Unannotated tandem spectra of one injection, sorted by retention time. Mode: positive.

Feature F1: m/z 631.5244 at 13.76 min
mass/charge | 317.080 | 319.121 | 333.046 | 489.222 | 501.228 | 502.215 | 513.237 | 611.373 | 613.406 | 614.395
I(rel) | 298 | 88 | 79 | 75 | 999 | 269 | 67 | 218 | 998 | 338

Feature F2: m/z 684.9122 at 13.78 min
mass/charge | 282.170 | 295.090 | 329.083 | 507.276 | 508.251 | 597.256 | 611.297 | 666.646 | 667.480 | 667.677
I(rel) | 151 | 91 | 100 | 127 | 90 | 120 | 125 | 999 | 524 | 131

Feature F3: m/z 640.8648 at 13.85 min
mass/charge | 189.172 | 282.948 | 284.962 | 329.165 | 371.949 | 383.010 | 427.059 | 479.061 | 567.198 | 623.232
I(rel) | 293 | 210 | 304 | 427 | 239 | 279 | 999 | 384 | 559 | 320

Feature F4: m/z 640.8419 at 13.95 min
mass/charge | 283.043 | 311.121 | 359.059 | 427.116 | 429.155 | 604.350 | 605.312 | 620.461 | 621.344 | 623.351
I(rel) | 995 | 715 | 739 | 941 | 493 | 560 | 539 | 501 | 726 | 999

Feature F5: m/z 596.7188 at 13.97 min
mass/charge | 176.963 | 189.013 | 264.992 | 285.064 | 310.247 | 327.072 | 381.897 | 383.066 | 523.300 | 579.306
I(rel) | 218 | 564 | 348 | 345 | 224 | 212 | 162 | 999 | 406 | 212

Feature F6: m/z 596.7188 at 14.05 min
mass/charge | 227.116 | 285.128 | 315.002 | 328.948 | 383.096 | 523.229 | 561.264 | 576.402 | 577.385 | 579.326
I(rel) | 469 | 373 | 296 | 281 | 696 | 370 | 373 | 640 | 432 | 999

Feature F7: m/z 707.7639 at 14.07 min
mass/charge | 435.051 | 447.061 | 559.300 | 560.302 | 577.297 | 578.306 | 607.319 | 663.400 | 687.472 | 689.525
I(rel) | 111 | 129 | 208 | 89 | 999 | 220 | 87 | 90 | 55 | 52

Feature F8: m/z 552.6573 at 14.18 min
mass/charge | 188.997 | 227.084 | 282.986 | 298.230 | 339.030 | 419.147 | 480.198 | 535.198 | 536.252 | 550.706
I(rel) | 579 | 913 | 357 | 999 | 551 | 306 | 318 | 890 | 681 | 519

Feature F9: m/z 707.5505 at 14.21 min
mass/charge | 545.247 | 559.283 | 575.268 | 576.296 | 577.309 | 578.250 | 607.318 | 663.382 | 671.431 | 687.453
I(rel) | 401 | 437 | 603 | 308 | 999 | 252 | 653 | 753 | 323 | 291

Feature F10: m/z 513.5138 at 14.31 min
mass/charge | 283.060 | 283.263 | 327.040 | 377.240 | 396.205 | 411.117 | 443.053 | 494.351 | 495.255 | 511.017
I(rel) | 392 | 337 | 647 | 278 | 255 | 273 | 342 | 999 | 812 | 335

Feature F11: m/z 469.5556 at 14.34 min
mass/charge | 270.155 | 277.264 | 283.085 | 286.849 | 327.030 | 393.091 | 450.107 | 450.995 | 451.284 | 452.226
I(rel) | 176 | 195 | 999 | 167 | 185 | 231 | 183 | 616 | 377 | 170

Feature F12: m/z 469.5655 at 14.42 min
mass/charge | 266.991 | 283.033 | 283.866 | 312.147 | 389.023 | 398.054 | 426.336 | 450.119 | 450.936 | 451.200
I(rel) | 270 | 999 | 324 | 598 | 206 | 219 | 291 | 500 | 569 | 269

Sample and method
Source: Fungi
Acquired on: amaZon X
Preparation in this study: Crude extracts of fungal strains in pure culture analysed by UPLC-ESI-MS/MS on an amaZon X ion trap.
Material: crude extract of pure fungal culture
Method: UPLC-ESI-MS/MS, amaZon X
Setting: root endosphere isolate
Title: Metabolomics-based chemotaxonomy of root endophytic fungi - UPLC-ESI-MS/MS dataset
